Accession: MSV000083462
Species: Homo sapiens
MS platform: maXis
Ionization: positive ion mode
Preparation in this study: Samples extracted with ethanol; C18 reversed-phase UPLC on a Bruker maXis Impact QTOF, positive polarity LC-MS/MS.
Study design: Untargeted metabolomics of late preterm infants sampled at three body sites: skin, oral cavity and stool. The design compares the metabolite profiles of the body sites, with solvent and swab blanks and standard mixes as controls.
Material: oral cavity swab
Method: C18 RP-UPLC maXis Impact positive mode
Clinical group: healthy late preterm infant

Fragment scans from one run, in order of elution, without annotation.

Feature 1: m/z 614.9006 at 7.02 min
**++++ (above 50% of base peak)** 89.0624,133.0885,247.2098,319.2295
**+++ (15-50%)** 121.0668,144.0798,147.0834,165.0935,166.0938,177.1153,291.2359,407.2105,451.2367,495.2665
**++ (4-15%)** 102.0704,124.0829,149.0985,221.1418

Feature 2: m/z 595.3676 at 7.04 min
**++++ (above 50% of base peak)** 595.3653
**+++ (15-50%)** 592.3553
**++ (4-15%)** 89.0621,121.0671,133.0882,177.1150,247.2084,592.8582,593.3600
**+ (below 4%)** 144.0796,147.0832,165.0938,166.0929,291.2345,297.2445,407.2083,451.2366,495.2625

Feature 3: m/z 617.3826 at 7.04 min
**++++ (above 50% of base peak)** 617.3780
**+++ (15-50%)** 319.2285,540.0122,614.3701
**++ (4-15%)** 89.0629,121.0666,133.0880,177.1153,247.2088,291.2357,393.9765,413.9829,455.9926,475.9983,477.9942,558.0228,614.8704,615.3734

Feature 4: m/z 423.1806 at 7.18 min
**++++ (above 50% of base peak)** 423.1800
**+++ (15-50%)** 301.1426,420.2830
**++ (4-15%)** 302.1443,353.2033,371.2126,421.2856
**+ (below 4%)** 89.0627,105.0353,133.0913,152.9958,163.0532,163.0755,180.9896,303.1484,324.3287,335.1885,339.2256

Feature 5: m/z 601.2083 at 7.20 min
**++++ (above 50% of base peak)** 601.2082
**+++ (15-50%)** 233.0798,381.0964
**++ (4-15%)** 382.1006,479.1717
**+ (below 4%)** 85.1031,89.0617,133.0865,149.0598,163.0765,177.1136,234.0823,261.1111,261.2211,365.1366,383.1025,480.1758,599.3603

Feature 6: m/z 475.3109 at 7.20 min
**++++ (above 50% of base peak)** 473.3474,475.3106
**+++ (15-50%)** 472.3015,472.8019
**++ (4-15%)** 89.0614,133.0869,177.1123,450.2904
**+ (below 4%)** 71.0881,85.1046,87.0463,102.0720,105.0357,251.0807,277.0985,371.2124,473.2539,473.8058

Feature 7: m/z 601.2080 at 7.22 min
**++++ (above 50% of base peak)** 601.2086
**+++ (15-50%)** 233.0793,381.0964
**++ (4-15%)** 382.1005,479.1696
**+ (below 4%)** 85.1027,89.0619,133.0871,149.0607,163.0772,177.1130,234.0838,261.1109,365.1383,409.1294,421.1280,480.1740,599.3594

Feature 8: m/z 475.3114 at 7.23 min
**++++ (above 50% of base peak)** 473.3478,475.3088
**+++ (15-50%)** 472.3017,472.8030
**++ (4-15%)** 89.0619,133.0868,177.1140
**+ (below 4%)** 85.1025,144.0787,154.0865,207.0553,251.0824,277.0969,303.1829,321.1235,333.1878,472.7599,473.7997

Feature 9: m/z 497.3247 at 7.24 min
**++++ (above 50% of base peak)** 497.3236
**+++ (15-50%)** 494.3150,494.8150
**++ (4-15%)** 89.0611,133.0872,177.1116,495.3167
**+ (below 4%)** 71.0881,85.1044,121.0664,144.0781,251.0808,277.0985,289.1594,296.1913,472.3043,494.5671,495.5703

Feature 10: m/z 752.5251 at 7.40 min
**++++ (above 50% of base peak)** 751.5224
**+++ (15-50%)** 752.5259

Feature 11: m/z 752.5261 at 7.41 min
**++++ (above 50% of base peak)** 751.5226
**+++ (15-50%)** 752.5261

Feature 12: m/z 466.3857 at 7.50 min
**++++ (above 50% of base peak)** 89.0615,133.0868,180.9907
**+++ (15-50%)** 85.1036,152.9951,162.9797,177.1130,199.0010,252.1689
**++ (4-15%)** 71.0879,90.0648,161.0662,183.2113,237.0556,239.1527,283.1755,311.1281,321.1241

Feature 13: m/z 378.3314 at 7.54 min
**++++ (above 50% of base peak)** 85.1034,89.0611,133.0871
**+++ (15-50%)** 71.0887,151.0983,195.1229
**++ (4-15%)** 81.0732,83.0875,87.0481,95.0910,105.0703,134.0906,145.1045,159.1194,177.1151,196.1239,199.1469,215.0336

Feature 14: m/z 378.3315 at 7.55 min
**++++ (above 50% of base peak)** 89.0615,133.0870
**+++ (15-50%)** 71.0880,85.1033,195.1245
**++ (4-15%)** 81.0719,90.0641,105.0352,107.0704,131.0868,145.1022,147.1168,151.0974,159.1196,173.1347,177.1144,196.1283,230.1537

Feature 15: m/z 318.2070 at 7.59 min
**++++ (above 50% of base peak)** 318.2065
**+++ (15-50%)** 105.0354,149.0603,150.0639,161.0667,163.0294,205.0935,207.0546,233.0704,251.0815,277.0985
**++ (4-15%)** 106.0379,145.0202,181.0390,183.0786,225.0641,227.1048,296.1933

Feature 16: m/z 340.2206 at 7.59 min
**++++ (above 50% of base peak)** 105.0356,163.0765,340.2210
**+++ (15-50%)** 207.0541,233.0715,251.0811,277.0952,318.2089
**++ (4-15%)** 161.0673,163.0291,181.0408,183.0786,205.0917,227.1064,249.1199,303.1120,321.1248,338.1095

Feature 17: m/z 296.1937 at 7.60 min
**++++ (above 50% of base peak)** 233.0714,251.0824,296.1949
**+++ (15-50%)** 161.0668,163.0304,181.0385,183.0799,189.0437,205.0918,207.0553,277.0967
**++ (4-15%)** 119.0028,126.0447,139.0525,145.0155,148.0572,225.0644,274.1794

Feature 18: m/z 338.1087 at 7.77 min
**++++ (above 50% of base peak)** 158.9973,177.0071,338.1100
**+++ (15-50%)** 79.0569,81.0695,98.9747,109.1007,116.9889,119.0863,131.0832,134.9958,147.1199,159.1181

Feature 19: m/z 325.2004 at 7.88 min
**++++ (above 50% of base peak)** 186.2213
**+++ (15-50%)** 325.2007
**++ (4-15%)** 184.2067,187.2263,197.0152,233.0727,321.1296,323.1849

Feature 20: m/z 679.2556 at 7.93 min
**++++ (above 50% of base peak)** 365.1377,677.4843
**+++ (15-50%)** 337.1055,366.1400
**++ (4-15%)** 184.0736,338.1096,367.1461
**+ (below 4%)** 339.1093

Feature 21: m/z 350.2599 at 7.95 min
**++++ (above 50% of base peak)** 331.2178
**+++ (15-50%)** 112.0286,131.0018,149.0127,167.0223,223.0513,313.2048,332.2202
**++ (4-15%)** 81.0742,83.0876,149.0604,295.1966,313.2753

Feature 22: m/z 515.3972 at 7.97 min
**++++ (above 50% of base peak)** 515.3925
**+++ (15-50%)** 231.1440,331.2185,350.2602,350.7621
**++ (4-15%)** 105.0357,112.0280,149.0127,167.0250,223.0504,240.1500,313.2076,351.2668,387.2467,405.2529,513.3540
**+ (below 4%)** 332.2320,388.2450

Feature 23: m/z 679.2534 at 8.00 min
**++++ (above 50% of base peak)** 365.1371,677.4830
**+++ (15-50%)** 337.1054,366.1403
**++ (4-15%)** 184.0738,338.1098
**+ (below 4%)** 367.1405

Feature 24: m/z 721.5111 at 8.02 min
**++++ (above 50% of base peak)** 721.5105
**++ (4-15%)** 184.0736
**+ (below 4%)** 89.0613,133.0861,134.0921,307.2676,337.1024,407.0534,411.3599,496.3224,577.5242,578.5374,718.4509,719.4232,719.4656

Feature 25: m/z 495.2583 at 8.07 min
**++++ (above 50% of base peak)** 493.3318,495.2603
**+++ (15-50%)** 439.1974
**++ (4-15%)** 133.0864,177.1118,242.2839,283.1766,383.1378,429.3405,440.2006,441.2088,492.3429
**+ (below 4%)** 89.0617,135.1173,385.1556

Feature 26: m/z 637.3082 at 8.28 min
**++++ (above 50% of base peak)** 581.2438
**+++ (15-50%)** 337.0253,393.0866,525.1821,582.2476,637.3074
**++ (4-15%)** 147.1176,239.0478,394.0901,469.1196,526.1860,583.2511
**+ (below 4%)** 325.2001,337.1034,338.0264

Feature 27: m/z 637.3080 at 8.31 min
**++++ (above 50% of base peak)** 581.2448
**+++ (15-50%)** 337.0247,393.0875,525.1823,582.2484,637.3070
**++ (4-15%)** 147.1178,394.0899,469.1191,526.1841,583.2508
**+ (below 4%)** 239.0472,295.1106,338.0291

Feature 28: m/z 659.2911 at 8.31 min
**++++ (above 50% of base peak)** 659.2905
**++ (4-15%)** 657.4564
**+ (below 4%)** 337.1021,361.1997,391.1708,526.1886,582.2379,583.2476,601.3214,639.3206

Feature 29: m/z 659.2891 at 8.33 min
**++++ (above 50% of base peak)** 659.2913
**+++ (15-50%)** 657.4526
**+ (below 4%)** 147.0812,177.1115,337.1072,582.2518,656.4602,657.3820

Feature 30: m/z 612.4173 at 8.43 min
**++++ (above 50% of base peak)** 612.4179
**++ (4-15%)** 317.1721,609.4245
**+ (below 4%)** 99.0843,155.0686,157.1026,175.1171,179.0735,180.9896,186.1279,283.2648,315.0991,331.2112,389.1672,389.2510,563.3818,609.3161,610.4200

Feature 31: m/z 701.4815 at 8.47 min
**++++ (above 50% of base peak)** 701.4835
**++ (4-15%)** 184.0728
**+ (below 4%)** 117.0929,309.2754,310.2864,311.2852,335.2536,337.1044,365.1360,403.2307,407.0530,439.3766,698.4553,698.5117,699.4564

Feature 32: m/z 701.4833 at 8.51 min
**++++ (above 50% of base peak)** 701.4833
**+++ (15-50%)** 184.0735
**+ (below 4%)** 117.0912,185.0784,263.1846,309.2815,310.2830,311.2590,337.2783,349.0566,365.1382,401.2337,659.2851,698.4424,699.4632

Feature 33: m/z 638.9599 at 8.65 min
**++++ (above 50% of base peak)** 325.1988,337.1056
**+++ (15-50%)** 115.0751,117.0898,175.1340,186.1278,233.1751,303.1427,326.2002,338.1037,389.2506,447.2902,505.3457,563.3747,635.4587,636.4612,637.4266,637.4587

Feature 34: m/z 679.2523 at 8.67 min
**++++ (above 50% of base peak)** 365.1364
**+++ (15-50%)** 337.1052,366.1400
**++ (4-15%)** 338.1098
**+ (below 4%)** 184.0740,367.1425,677.4506

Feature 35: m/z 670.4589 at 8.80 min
**++++ (above 50% of base peak)** 670.4584
**+ (below 4%)** 117.0930,175.1351,186.1248,233.1731,313.2003,331.2123,337.1100,365.1432,366.1427,389.2508,447.2951,505.3372,563.3795,621.4275,650.6132,667.4576,667.5192

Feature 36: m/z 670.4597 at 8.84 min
**++++ (above 50% of base peak)** 670.4591
**+ (below 4%)** 117.0912,175.1342,186.1241,298.2766,313.2021,325.1986,331.2134,365.1385,371.2435,389.2534,407.2077,447.2909,505.3368,563.3773,621.4252,667.4742,667.5171

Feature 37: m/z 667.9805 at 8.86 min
**++++ (above 50% of base peak)** 117.0913,505.3355
**+++ (15-50%)** 115.0775,157.1033,175.1329,186.1249,233.1765,313.1980,325.2008,331.2132,365.1416,366.1360,389.2515,447.2952,563.3726,650.6129,665.4673,665.5035

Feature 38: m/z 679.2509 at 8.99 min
**++++ (above 50% of base peak)** 337.1054,365.1366
**+++ (15-50%)** 366.1399
**++ (4-15%)** 338.1084
**+ (below 4%)** 108.0860,117.0913,175.1334,367.1429,677.4589

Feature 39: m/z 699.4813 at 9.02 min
**++++ (above 50% of base peak)** 184.0737,699.4792
**++ (4-15%)** 117.0916
**+ (below 4%)** 125.0000,175.1337,185.0797,186.1244,233.1751,313.1970,331.2108,371.2400,389.2528,447.2921,505.3333,563.3825,621.4144,679.4578,696.4644

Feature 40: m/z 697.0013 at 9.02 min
**++++ (above 50% of base peak)** 117.0921,175.1328,389.2510,447.2920,505.3380,563.3822
**+++ (15-50%)** 115.0755,157.1022,186.1228,215.1438,233.1745,331.2085,621.4213,679.4683,680.4680,693.4605,694.4606,695.4681

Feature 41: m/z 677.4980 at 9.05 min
**++++ (above 50% of base peak)** 365.1364
**+++ (15-50%)** 337.1049,366.1401
**++ (4-15%)** 108.0859,115.0757,117.0915,175.1335,338.1082
**+ (below 4%)** 87.0445,157.1224,233.1742,675.4460

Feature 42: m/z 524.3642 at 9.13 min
**++++ (above 50% of base peak)** 524.3623
**+++ (15-50%)** 522.5968
**+ (below 4%)** 135.1171,173.1550,184.0762,521.3750,521.5908,522.3810

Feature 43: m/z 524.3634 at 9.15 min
**++++ (above 50% of base peak)** 524.3638
**+++ (15-50%)** 522.5993
**+ (below 4%)** 126.0903,173.1530,521.3743,521.5816

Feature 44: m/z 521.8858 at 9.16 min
**++++ (above 50% of base peak)** 519.3638
**+++ (15-50%)** 173.1532,184.0773,520.3664

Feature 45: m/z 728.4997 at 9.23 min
**++++ (above 50% of base peak)** 728.5007
**++ (4-15%)** 184.0746,361.2729,362.2779,447.2948,725.4980,725.8348,726.1696,726.5027
**+ (below 4%)** 117.0914,157.1045,175.1335,186.1250,389.2513,505.3351,563.3753,621.4191,679.4624

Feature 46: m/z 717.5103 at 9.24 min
**++++ (above 50% of base peak)** 117.0914,175.1337,184.0721,233.1740,389.2518,447.2939,505.3340,563.3779,575.5058,621.4193
**+++ (15-50%)** 115.0759,157.1044,157.1220,186.1234,331.2104,576.5112,577.5192,679.4620

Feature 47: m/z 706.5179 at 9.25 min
**++++ (above 50% of base peak)** 184.0732,365.1360
**+++ (15-50%)** 108.0873,117.0919,175.1331
**++ (4-15%)** 87.0460,99.0815,115.0765,157.1226,185.0756,233.1727,366.1400,702.9652
**+ (below 4%)** 118.0964,137.1066,176.1385,703.4666,703.5188

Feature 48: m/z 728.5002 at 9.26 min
**++++ (above 50% of base peak)** 728.4997
**+++ (15-50%)** 725.8342
**++ (4-15%)** 117.0918,184.0730,361.2742,362.2777,389.2517,725.4999,726.1691,726.5005
**+ (below 4%)** 175.1331,186.1246,337.1032,447.2942,505.3317,563.3754,621.4200,679.4612

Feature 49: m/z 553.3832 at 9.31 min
**++++ (above 50% of base peak)** 553.3843
**++ (4-15%)** 550.6292,551.6325
**+ (below 4%)** 115.1112,173.1527,277.2110,371.2447,550.8746,551.4300

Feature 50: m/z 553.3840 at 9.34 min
**++++ (above 50% of base peak)** 553.3848
**++ (4-15%)** 550.6317
**+ (below 4%)** 115.1126,173.1537,239.2423,277.2171,311.2161,369.2598,427.3002,429.2878,551.3519,551.6369

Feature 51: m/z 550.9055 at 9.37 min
**++++ (above 50% of base peak)** 173.1520
**+++ (15-50%)** 117.0914,277.2165,337.1032,338.1100,548.3685,548.4080,548.8661,549.3599,549.4037

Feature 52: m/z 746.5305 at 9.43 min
**++++ (above 50% of base peak)** 117.0917,175.1335,184.0732,389.2524,447.2959,505.3336
**+++ (15-50%)** 99.0808,115.0767,157.1232,186.1224,233.1746,331.2096,361.2731,563.3777,602.5189,603.5333,621.4187,679.4594

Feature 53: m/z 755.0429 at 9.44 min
**++++ (above 50% of base peak)** 117.0916,184.0729
**+++ (15-50%)** 157.1059,157.1210,175.1322,186.1241,233.1752,313.1976,361.2725,362.2779,389.2522,447.2945,505.3340,563.3754,621.4195,679.4612,737.5018
**++ (4-15%)** 564.3824

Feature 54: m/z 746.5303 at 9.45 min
**++++ (above 50% of base peak)** 117.0923,175.1326,184.0733,389.2521,447.2913,505.3349,563.3770
**+++ (15-50%)** 99.0816,115.0770,157.1044,157.1221,233.1749,331.2096,361.2734,603.5374,621.4205,679.4621,737.5036

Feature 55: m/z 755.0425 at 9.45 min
**++++ (above 50% of base peak)** 184.0729,447.2939
**+++ (15-50%)** 115.0754,117.0916,157.1026,175.1334,186.1248,233.1744,331.2077,361.2744,362.2760,389.2503,505.3335,563.3771,621.4186,679.4578,737.4983
**++ (4-15%)** 215.1451

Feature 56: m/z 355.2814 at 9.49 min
**++++ (above 50% of base peak)** 355.2816
**++ (4-15%)** 184.0739,218.8629

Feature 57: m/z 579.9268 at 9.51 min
**++++ (above 50% of base peak)** 115.1120,173.1532
**+++ (15-50%)** 117.0922,174.1600,231.1960,267.1555,311.2183,337.1022,429.2821,505.3375,577.4033
**++ (4-15%)** 371.2360,430.2891,447.2887,485.3453,563.3723

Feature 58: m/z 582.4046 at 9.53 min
**++++ (above 50% of base peak)** 582.4050
**+ (below 4%)** 115.1139,117.0911,173.1536,231.1954,267.1558,445.3151,558.0166,579.4226

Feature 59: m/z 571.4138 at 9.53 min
**++++ (above 50% of base peak)** 115.1128,173.1536
**+++ (15-50%)** 117.0918,175.1329,231.1953,311.2184,337.1075,365.1355,369.2590,371.2401,387.2724,429.2831,485.3482
**++ (4-15%)** 174.1583,261.1105,427.3029,487.3238,543.3872

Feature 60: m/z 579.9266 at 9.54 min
**++++ (above 50% of base peak)** 173.1541
**+++ (15-50%)** 115.1124,117.0916,231.1951,337.1040,369.2623,427.2993,577.4137,578.4189
**++ (4-15%)** 147.1185,174.1603,175.1295,260.2402,267.1530,311.2241,387.2744,429.2904,445.3175

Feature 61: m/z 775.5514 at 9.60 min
**++++ (above 50% of base peak)** 117.0916,175.1326,184.0734,389.2513,447.2928,505.3356,563.3778
**+++ (15-50%)** 115.0750,157.1226,186.1251,233.1741,313.1985,331.2132,448.2983,621.4192,679.4587,680.4644,737.5042

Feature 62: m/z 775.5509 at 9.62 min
**++++ (above 50% of base peak)** 117.0917,175.1329,389.2512,447.2935,505.3363,563.3770
**+++ (15-50%)** 115.0764,157.1046,157.1218,184.0729,186.1235,233.1757,313.1954,331.2082,621.4164,622.4210,679.4594,737.5021

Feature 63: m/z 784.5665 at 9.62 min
**++++ (above 50% of base peak)** 184.0735
**+++ (15-50%)** 117.0918,175.1331,186.1251,233.1745,389.2487,447.2924,505.3351,563.3783,621.4233,679.4642
**++ (4-15%)** 115.0759,157.1046,157.1219,185.0765,506.3357,737.4991,782.5772

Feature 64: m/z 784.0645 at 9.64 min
**++++ (above 50% of base peak)** 184.0734
**+++ (15-50%)** 117.0918,175.1333,233.1749,389.2505,447.2933,505.3345,563.3748,621.4182,679.4591
**++ (4-15%)** 99.0799,115.0761,157.1039,157.1210,186.1239,506.3382,622.4280,737.5046

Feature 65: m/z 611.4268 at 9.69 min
**++++ (above 50% of base peak)** 611.4250
**+++ (15-50%)** 423.3632
**++ (4-15%)** 424.3655
**+ (below 4%)** 115.1126,137.1328,149.1317,173.1529,177.1641,185.1332,205.1925,284.2936,327.2628,337.1021,369.2635,371.2408,405.3474,425.3655,608.4573

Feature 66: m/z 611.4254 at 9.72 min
**++++ (above 50% of base peak)** 611.4263
**+ (below 4%)** 81.0349,115.1127,117.0927,173.1539,231.1953,369.2590,371.2431,423.3632,424.3668

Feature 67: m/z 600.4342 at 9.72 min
**++++ (above 50% of base peak)** 173.1538
**+++ (15-50%)** 115.1130,117.0909,174.1583,231.1954,311.2197,317.1692,369.2603,371.2409
**++ (4-15%)** 175.1330,313.1936,365.1347,387.2740,427.2971,429.2866,445.3121,485.3461,543.3928

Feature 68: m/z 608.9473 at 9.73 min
**++++ (above 50% of base peak)** 173.1543
**+++ (15-50%)** 115.1122,117.0915,231.1943,423.3661
**++ (4-15%)** 59.0517,81.0338,174.1591,185.1378,365.1370,369.2632,371.2370,387.2730,424.3666,429.2819,487.3307,606.4388

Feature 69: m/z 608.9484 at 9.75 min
**++++ (above 50% of base peak)** 115.1114,173.1534
**+++ (15-50%)** 117.0921,231.1967,423.3666
**++ (4-15%)** 174.1566,185.1344,267.1576,311.2178,337.1019,369.2722,371.2402,387.2703,389.2442,429.2805,606.4402,607.3586

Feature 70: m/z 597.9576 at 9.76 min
**++++ (above 50% of base peak)** 115.1123,173.1541
**+++ (15-50%)** 81.0333,117.0915,231.1930,317.1698,369.2635,371.2395,427.3051,594.5117
**++ (4-15%)** 59.0548,115.0789,311.2194,429.2830,445.3179,485.3416,487.3299,543.3852

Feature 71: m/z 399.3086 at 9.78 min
**++++ (above 50% of base peak)** 399.3090
**++ (4-15%)** 115.9643,116.9724,117.9594,126.9686,133.9742,184.0763,396.4570,397.2932

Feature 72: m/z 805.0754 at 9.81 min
**++++ (above 50% of base peak)** 117.0923,175.1330,389.2519,447.2942,505.3341,563.3768,621.4183,802.8876,803.2247,803.5563
**+++ (15-50%)** 115.0768,157.1040,157.1219,233.1744,679.4612,680.4664,737.5038,795.5427

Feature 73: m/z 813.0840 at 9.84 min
**++++ (above 50% of base peak)** 117.0915,157.1042,175.1338,389.2505,447.2901,505.3348,563.3762,621.4195,679.4602,737.4998
**+++ (15-50%)** 157.1218,186.1247,233.1747,244.1642,331.2113,564.3814,680.4643,795.5407

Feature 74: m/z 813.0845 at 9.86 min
**++++ (above 50% of base peak)** 117.0923,175.1336,186.1231,389.2495,447.2935,505.3364,563.3764,621.4180,679.4622,737.5040
**+++ (15-50%)** 99.0819,115.0757,157.1037,157.1224,233.1750,564.3853,738.5059,795.5444
